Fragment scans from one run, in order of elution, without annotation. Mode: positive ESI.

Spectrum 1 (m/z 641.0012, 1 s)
strong (>30%): 603.0204 602.0235

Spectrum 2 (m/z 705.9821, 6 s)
strong (>30%): 705.9810 644.0102
medium (5-30%): 645.0113 622.0222 602.0249
weak (<5%): 685.9683 665.9675

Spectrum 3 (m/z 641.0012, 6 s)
strong (>30%): 602.0255
medium (5-30%): 135.0024 69.9909

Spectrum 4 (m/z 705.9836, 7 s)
strong (>30%): 705.9803 644.0111 602.0192
medium (5-30%): 685.9789 645.0158 603.0309 582.0119

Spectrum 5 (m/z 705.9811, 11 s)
strong (>30%): 705.9809 644.0101
medium (5-30%): 703.9918 645.0110 603.0200 602.0195 582.0184

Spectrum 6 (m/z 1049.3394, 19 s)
strong (>30%): 365.1057
medium (5-30%): 366.1089 362.0969
weak (<5%): 533.1561 367.1106

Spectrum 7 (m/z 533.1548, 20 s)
strong (>30%): 281.0699 272.0647 200.0437 191.0382
medium (5-30%): 441.0941 399.0829 381.0690 362.0959 321.0478 291.0398 279.0384 276.9995 263.0609 261.0272 249.0280 219.0172 209.0494 189.0068 182.0330 161.0282 155.0273 145.0490 127.0395 85.0298
weak (<5%): 351.0602 333.0509 309.0527 273.0276 262.0309 232.9960 201.0444 173.0255 170.0348 152.0247 146.0228 97.0285

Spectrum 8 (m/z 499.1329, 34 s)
strong (>30%): 453.1275 309.0852 279.0384 261.0275
medium (5-30%): 454.1337 438.1643 437.1616 365.1035 321.0533 310.0885 292.0773 291.0753 280.0461 237.0277 219.0165 201.0060 177.0092 162.9894 158.9967
weak (<5%): 472.1432 471.1364 326.8780 249.0705 239.0394 161.0121 159.9995 134.9956

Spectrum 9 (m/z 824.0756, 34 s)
strong (>30%): 644.0118 203.0522
medium (5-30%): 645.0134 437.1602 365.1084 204.0563
weak (<5%): 438.1671 299.9963 226.9463 205.0699

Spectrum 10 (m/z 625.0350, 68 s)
strong (>30%): 622.0284
medium (5-30%): 623.0315 540.0059
weak (<5%): 558.0165 477.9904 475.9929 455.9868 393.9703

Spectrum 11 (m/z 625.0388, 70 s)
strong (>30%): 622.0289
medium (5-30%): 623.0320 540.0052
weak (<5%): 558.0175 477.9897 475.9942 455.9877 393.9713

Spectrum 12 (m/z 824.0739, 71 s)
strong (>30%): 644.0074 203.0530
medium (5-30%): 645.0175 622.0361 204.0563 188.0699
weak (<5%): 205.0610 201.0723 135.0052

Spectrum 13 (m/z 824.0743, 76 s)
strong (>30%): 644.0097 622.0277 203.0531 188.0699
medium (5-30%): 623.0335 205.0972 204.0554 189.0750
weak (<5%): 645.0220 540.0001 206.1008 205.0692

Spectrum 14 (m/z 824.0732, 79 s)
strong (>30%): 644.0103 622.0291 203.0520 188.0701
medium (5-30%): 623.0324 205.0967 204.0548 189.0762
weak (<5%): 645.0185 249.0615 206.1019 146.0602

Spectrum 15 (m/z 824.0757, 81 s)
strong (>30%): 644.0098 622.0284 203.0523
medium (5-30%): 623.0338 205.0951 204.0556 189.0732 188.0699
weak (<5%): 645.0233

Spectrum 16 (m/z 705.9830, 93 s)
strong (>30%): 705.9848 644.0109
medium (5-30%): 645.0112 602.0186
weak (<5%): 685.9592 622.0275

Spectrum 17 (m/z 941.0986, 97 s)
strong (>30%): 644.0132 320.0798
medium (5-30%): 321.0840 135.0008
weak (<5%): 645.0001 622.0215 132.9882

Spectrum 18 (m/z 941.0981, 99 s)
strong (>30%): 644.0081 320.0786
medium (5-30%): 645.0165 322.0757 321.0783 281.2611

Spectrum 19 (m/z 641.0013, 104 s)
strong (>30%): 602.0200

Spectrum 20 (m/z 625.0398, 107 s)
strong (>30%): 622.0291
medium (5-30%): 623.0314 540.0062
weak (<5%): 558.0164 477.9892 475.9936 455.9874 393.9710

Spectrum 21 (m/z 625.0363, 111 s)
strong (>30%): 622.0288
medium (5-30%): 623.0317 540.0059
weak (<5%): 558.0169 477.9902 475.9939 455.9869 393.9713

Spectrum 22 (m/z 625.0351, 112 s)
strong (>30%): 622.0286
medium (5-30%): 623.0322 540.0054
weak (<5%): 558.0159 477.9903 475.9939 455.9874 393.9710

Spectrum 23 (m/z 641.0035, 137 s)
strong (>30%): 602.0206 527.1674
medium (5-30%): 517.9991 509.1440

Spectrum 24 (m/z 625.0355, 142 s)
strong (>30%): 622.0290
medium (5-30%): 623.0317 540.0068
weak (<5%): 558.0172 477.9905 475.9948 455.9869 393.9710

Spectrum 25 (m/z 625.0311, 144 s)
strong (>30%): 622.0289
medium (5-30%): 623.0316 540.0064
weak (<5%): 558.0173 477.9895 475.9938 393.9710

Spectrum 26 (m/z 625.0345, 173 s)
strong (>30%): 622.0289
medium (5-30%): 623.0319 540.0065
weak (<5%): 558.0161 477.9892 475.9941 455.9873 393.9708

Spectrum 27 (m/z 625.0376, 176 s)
strong (>30%): 622.0281
medium (5-30%): 623.0309 540.0057
weak (<5%): 558.0165 477.9896 475.9946 455.9873 393.9708

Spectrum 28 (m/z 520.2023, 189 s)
strong (>30%): 268.0817 250.0694 124.0394 106.0293
medium (5-30%): 430.1301 358.1479 286.0920 269.0894 251.0766 177.0557 140.0678 109.0270 85.0236 81.0341

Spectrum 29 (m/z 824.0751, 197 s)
strong (>30%): 644.0104 203.0527
medium (5-30%): 645.0155 204.0551
weak (<5%): 413.9601 205.0783

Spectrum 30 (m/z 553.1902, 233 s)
strong (>30%): 553.1889
medium (5-30%): 347.0949
weak (<5%): 551.2195 348.0947 98.9741

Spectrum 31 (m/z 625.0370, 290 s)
strong (>30%): 622.0291
medium (5-30%): 623.0317 540.0060
weak (<5%): 558.0160 477.9902 475.9946 455.9877 393.9710

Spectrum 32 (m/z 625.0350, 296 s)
strong (>30%): 622.0284
medium (5-30%): 623.0311 540.0055
weak (<5%): 558.0164 477.9893 475.9939 455.9865 393.9710

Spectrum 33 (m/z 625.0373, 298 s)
strong (>30%): 622.0283
medium (5-30%): 623.0311 540.0055
weak (<5%): 558.0159 477.9885 475.9940 455.9860 393.9716

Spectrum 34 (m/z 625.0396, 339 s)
strong (>30%): 622.0288
medium (5-30%): 623.0316 540.0064
weak (<5%): 558.0167 477.9900 475.9942 455.9883 393.9708

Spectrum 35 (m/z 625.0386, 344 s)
strong (>30%): 622.0286
medium (5-30%): 623.0314 540.0064
weak (<5%): 558.0169 477.9890 475.9944 455.9875 393.9706

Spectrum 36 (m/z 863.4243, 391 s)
strong (>30%): 863.4246
weak (<5%): 644.0176 175.0350

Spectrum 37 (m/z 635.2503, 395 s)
strong (>30%): 635.2482 473.1965
medium (5-30%): 561.2068 491.2057 474.2032 456.1841 455.1885 337.2725 337.2066 319.1927 316.9961 298.9840 280.9738 262.9629 154.9404 136.9302
weak (<5%): 544.9680 543.2037 475.1982 457.1895 373.0190 355.2129 335.0028 286.9928 277.9692 246.9878 228.9779 210.9727

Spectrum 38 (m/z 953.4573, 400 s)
strong (>30%): 953.4577 791.4019
medium (5-30%): 793.4191 792.4088
weak (<5%): 641.2714

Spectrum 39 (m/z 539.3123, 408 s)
strong (>30%): 483.2480 337.2736 146.9814
medium (5-30%): 484.2516 359.2576 338.2768 240.0989 95.0861 86.0969
weak (<5%): 539.3140 337.2128 212.0534 184.0737 164.9927 109.1016 104.1069 81.0702

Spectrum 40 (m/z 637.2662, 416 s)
strong (>30%): 637.2662 493.2245 476.2146 475.2135 457.2044 339.2895 298.9836
medium (5-30%): 494.2281 339.2233 321.2082 316.9937 280.9727 262.9637 228.9760 220.0370 192.9561 154.9419 136.9299
weak (<5%): 619.2582 563.2252 545.2146 459.1172 458.2067 419.1904 391.0327 373.0159 335.0121 317.9947 299.9905 286.9935 268.0591 246.9875 226.9580 210.9712 190.9629 172.9546

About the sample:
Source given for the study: food metagenome
MS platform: maXis
Preparation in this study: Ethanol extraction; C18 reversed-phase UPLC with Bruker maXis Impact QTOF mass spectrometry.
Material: food
Extract: ethanol
Method: C18 RP-UPLC, Bruker maXis Impact QTOF
Dataset: ONR - Human Diet - QTOF
